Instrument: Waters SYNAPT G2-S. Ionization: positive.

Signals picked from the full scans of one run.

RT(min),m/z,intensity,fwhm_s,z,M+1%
2.48,453.173,1.4e3,37,-,-
2.48,201.164,1.3e3,89,-,-
2.48,453.136,1.3e3,24,-,-
2.48,219.175,1.2e3,61,-,-
2.54,298.071,3.2e3,16,-,-
2.54,249.112,3.0e3,42,-,-
2.54,159.117,2.7e3,46,-,-
2.54,429.172,2.0e3,42,-,-
2.54,123.117,1.6e3,25,-,-
2.54,109.101,1.5e3,37,-,-
2.54,351.142,1.4e3,34,-,-
2.54,237.111,1.3e3,24,-,-
2.54,221.117,1.2e3,86,-,-
2.62,373.147,2.5e3,20,-,-
2.62,281.136,2.3e3,16,-,-
2.62,278.102,2.2e3,16,-,-
2.62,235.095,1.8e3,24,-,-
2.62,445.167,1.8e3,37,-,-
2.62,279.095,1.5e3,61,-,-
2.62,177.091,1.2e3,66,-,-
2.68,413.177,3.1e3,29,-,-
2.68,249.076,3.0e3,20,-,-
2.68,211.095,3.0e3,20,-,-
2.68,201.956,2.3e3,24,-,-
2.68,141.019,2.2e3,29,-,-
2.68,262.106,2.1e3,37,-,-
2.68,161.133,1.8e3,37,-,-
2.68,302.101,1.7e3,32,-,-
2.68,128.062,1.1e3,46,-,-
2.68,401.178,1.1e3,42,-,-
2.68,343.137,1.1e3,37,-,-
2.76,183.101,2.6e3,70,-,-
2.76,267.157,2.1e3,37,-,-
2.76,217.123,1.2e3,66,-,-
2.82,193.086,3.2e3,20,-,-
2.82,147.984,2.7e3,17,-,-
2.82,153.029,2.5e3,17,-,-
2.82,153.055,2.5e3,20,-,-
2.82,163.992,2.5e3,17,-,-
2.82,248.960,2.1e3,17,-,-
2.82,287.001,1.7e3,17,-,-
2.90,349.090,3.3e3,29,-,-
2.96,255.120,2.8e3,58,-,-
2.96,388.233,2.3e3,17,-,-
2.96,295.116,2.3e3,29,-,-
2.96,113.987,2.2e3,20,-,-
2.96,111.081,2.1e3,29,-,-
2.96,173.133,1.8e3,74,-,-
2.96,337.163,1.4e3,49,-,-
2.96,339.178,8.5e2,60,-,-
2.96,265.121,8.2e2,44,-,-
3.02,385.182,2.1e3,24,-,-
3.02,307.152,1.6e3,33,-,-
3.02,313.108,1.6e3,17,-,-
3.02,275.128,1.4e3,37,-,-
3.02,203.179,1.4e3,20,-,-
3.02,287.126,1.4e3,25,-,-
3.02,352.211,1.3e3,29,-,-
3.02,479.120,1.2e3,17,-,-
3.10,469.169,3.2e3,20,-,-
3.10,467.152,2.0e3,20,-,-
3.10,229.121,1.8e3,29,-,-
3.10,395.133,1.6e3,15,-,-
3.10,297.167,1.3e3,25,-,-
3.10,319.133,1.1e3,40,-,-
3.10,151.039,9.9e2,32,-,-
3.10,266.138,6.1e2,32,-,-
3.16,431.188,2.0e3,36,-,-
3.16,332.153,1.8e3,33,-,-
3.16,173.096,1.6e3,40,-,-
3.16,465.173,1.5e3,57,-,-
3.16,253.143,1.4e3,61,-,-
3.16,132.081,1.3e3,24,-,-
3.16,217.084,1.2e3,24,-,-
3.16,357.187,6.8e2,32,-,-
3.16,349.126,6.7e2,32,-,-
3.16,159.081,5.9e2,20,-,-
3.24,327.106,2.6e3,28,-,-
3.24,253.105,2.4e3,32,-,-
3.24,147.117,1.9e3,78,-,-
3.24,259.099,1.4e3,42,-,-
3.24,252.127,7.2e2,49,-,-
3.30,473.198,3.3e3,17,-,-
3.30,146.060,2.1e3,17,-,-
3.30,401.113,1.7e3,28,-,-
3.30,279.120,1.1e3,50,-,-
3.30,273.167,1.0e3,20,-,-
3.30,348.146,4.2e2,20,-,-
3.37,409.184,3.1e3,12,-,-
3.37,233.154,2.4e3,15,-,-
3.37,293.172,2.0e3,15,-,-
3.43,269.136,3.2e3,20,-,-
3.43,253.181,3.2e3,28,-,-
3.43,293.137,2.6e3,49,-,-
3.43,133.065,2.3e3,20,-,-
3.43,203.070,2.1e3,20,-,-
3.43,282.130,1.2e3,33,-,-
3.43,229.142,9.5e2,28,-,-
3.43,314.138,9.4e2,28,-,-
3.49,225.044,2.3e3,20,-,-
3.49,469.179,2.2e3,28,-,-
3.49,330.136,1.2e3,32,-,-
3.49,169.123,8.4e2,28,-,-
3.49,357.153,7.7e2,60,-,-
3.57,365.121,3.1e3,17,-,-
3.57,309.168,2.4e3,28,-,-
3.57,379.099,1.1e3,20,-,-
3.57,272.094,7.9e2,37,-,-
3.57,110.976,3.9e2,28,-,-
3.63,417.210,3.3e3,21,1,24
3.63,401.142,2.8e3,24,-,-
3.63,261.111,2.3e3,33,-,-
3.63,191.941,1.8e3,20,-,-
3.63,465.138,1.7e3,24,-,-
3.63,394.195,1.1e3,33,-,-
3.63,335.147,9.4e2,82,-,-
3.63,341.158,8.3e2,52,-,-
3.63,321.095,4.2e2,40,-,-
3.71,167.107,2.0e3,28,-,-
3.71,477.137,1.7e3,20,-,-
3.71,165.055,1.7e3,32,-,-
3.71,298.050,1.4e3,17,-,-
3.71,229.084,1.4e3,62,-,-
3.71,431.135,1.2e3,53,-,-
3.71,138.990,4.4e2,32,-,-
3.77,269.136,3.1e3,33,-,-
3.77,497.126,2.9e3,20,1,26
3.77,113.986,2.7e3,32,-,-
3.77,237.185,2.2e3,25,-,-
3.77,215.107,2.1e3,20,-,-
3.77,313.162,2.0e3,20,-,-
3.77,273.112,1.8e3,25,-,-
3.77,109.065,6.2e2,62,-,-
3.77,217.105,5.1e2,110,-,-
3.85,423.127,3.1e3,15,-,-
3.85,397.147,2.7e3,15,-,-
3.85,343.138,2.5e3,24,-,-
3.85,443.154,2.3e3,24,-,-
3.85,405.115,2.2e3,20,-,-
3.85,199.181,1.2e3,20,-,-
3.85,213.023,1.1e3,15,-,-
3.85,377.085,1.0e3,25,-,-
3.85,304.117,7.7e2,28,-,-
3.85,129.070,5.8e2,28,-,-
3.91,105.034,1.3e3,12,-,-
3.91,321.132,4.1e2,37,-,-
3.97,281.101,1.5e3,25,-,-
3.97,287.086,1.0e3,37,-,-
3.97,281.071,8.8e2,25,-,-
3.97,247.093,8.5e2,40,-,-
3.97,252.044,7.5e2,28,-,-
3.97,415.194,5.7e2,57,-,-
3.97,222.962,4.4e2,20,-,-
4.05,249.112,3.2e3,40,-,-
4.05,471.183,2.6e3,25,-,-
4.05,351.142,1.8e3,28,-,-
4.05,289.105,1.5e3,41,-,-
4.05,245.117,1.2e3,15,-,-
4.05,263.127,1.2e3,32,-,-
4.05,179.065,1.1e3,20,-,-
4.05,303.170,9.4e2,28,-,-
4.05,411.125,7.5e2,33,-,-
4.05,434.141,5.4e2,33,-,-
4.05,101.940,5.2e2,106,-,-
4.10,139.007,3.1e3,13,-,-
4.10,473.198,2.9e3,28,-,-
4.10,431.129,2.5e3,20,-,-
4.10,140.069,2.1e3,82,-,-
4.10,291.122,1.9e3,20,-,-
4.10,235.096,1.7e3,44,-,-
4.10,245.032,1.6e3,25,-,-
4.10,331.116,1.5e3,25,-,-
4.10,182.058,1.4e3,28,-,-
4.10,427.159,7.3e2,73,-,-
4.10,563.245,6.7e2,32,-,-
4.18,413.141,3.0e3,37,1,28
4.18,221.079,2.8e3,17,-,-
4.18,407.168,2.1e3,12,-,-
4.18,523.253,2.0e3,42,1,34
4.18,167.107,1.4e3,12,-,-
4.18,175.149,1.2e3,20,-,-
4.18,122.027,1.1e3,32,-,-
4.24,159.117,2.1e3,17,-,-
4.24,141.019,2.0e3,20,-,-
4.24,143.086,1.9e3,37,-,-
4.24,123.081,1.8e3,28,-,-
4.24,232.997,1.8e3,53,-,-
4.24,128.063,1.7e3,28,-,-
4.24,183.117,1.3e3,40,-,-
4.24,432.126,1.2e3,41,-,-
4.24,199.150,1.1e3,28,-,-
4.24,141.070,1.0e3,40,-,-
4.24,217.086,7.8e2,53,-,-
4.24,153.069,5.9e2,28,-,-
4.32,445.147,3.3e3,20,-,-
4.32,149.133,3.0e3,20,-,-
4.32,455.187,2.7e3,49,-,-
4.32,136.121,2.5e3,32,-,-
4.32,405.085,2.4e3,33,-,-
4.32,201.128,1.8e3,37,-,-
